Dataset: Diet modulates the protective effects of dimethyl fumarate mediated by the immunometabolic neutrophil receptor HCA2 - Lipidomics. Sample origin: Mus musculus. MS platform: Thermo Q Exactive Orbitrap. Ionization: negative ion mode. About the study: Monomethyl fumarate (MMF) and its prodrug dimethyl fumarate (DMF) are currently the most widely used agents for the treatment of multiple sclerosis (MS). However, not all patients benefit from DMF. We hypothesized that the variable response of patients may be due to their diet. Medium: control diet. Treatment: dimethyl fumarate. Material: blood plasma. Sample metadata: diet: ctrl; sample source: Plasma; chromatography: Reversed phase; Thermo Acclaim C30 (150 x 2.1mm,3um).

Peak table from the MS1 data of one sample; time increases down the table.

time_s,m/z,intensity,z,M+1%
112,486.3308,3.9e4,-,-
113,343.0625,8.4e4,-,-
113,283.1914,6.3e4,1,27
113,445.2957,4.6e4,-,-
115,688.9980,5.4e4,-,-
115,655.4433,5.3e4,-,-
115,685.2887,4.6e4,1,38
116,311.2226,1.5e5,-,-
116,403.0657,8.4e4,1,27
118,277.1808,2.2e5,1,16
118,413.1906,6.4e4,-,-
118,785.1390,5.0e4,1,35
118,377.1615,4.9e4,-,-
118,321.2069,3.9e4,-,-
119,457.3326,1.5e5,1,30
119,687.3185,4.9e4,1,54
119,617.2736,4.2e4,-,-
121,297.1529,5.1e5,1,17
121,377.2697,1.1e5,1,31
124,485.0690,1.0e5,1,28
124,536.2997,7.7e4,1,27
127,285.2070,4.8e4,-,-
128,610.3152,1.6e5,1,37
128,710.9791,8.6e4,-,-
130,550.2942,9.6e4,1,46
131,526.2937,7.6e5,1,30
131,483.3114,3.7e5,1,29
133,309.1739,7.4e5,1,16
133,315.2537,2.3e5,1,19
133,327.1798,4.3e4,-,-
135,643.2889,1.7e5,-,-
135,630.3025,1.2e5,-,-
135,498.2623,8.7e4,-,-
135,711.9851,6.0e4,-,-
135,547.9575,5.4e4,-,-
137,452.2775,3.4e5,1,32
137,311.2223,2.9e5,-,-
137,474.2621,1.9e5,-,-
137,580.2873,9.0e4,-,-
137,277.2168,7.4e4,-,-
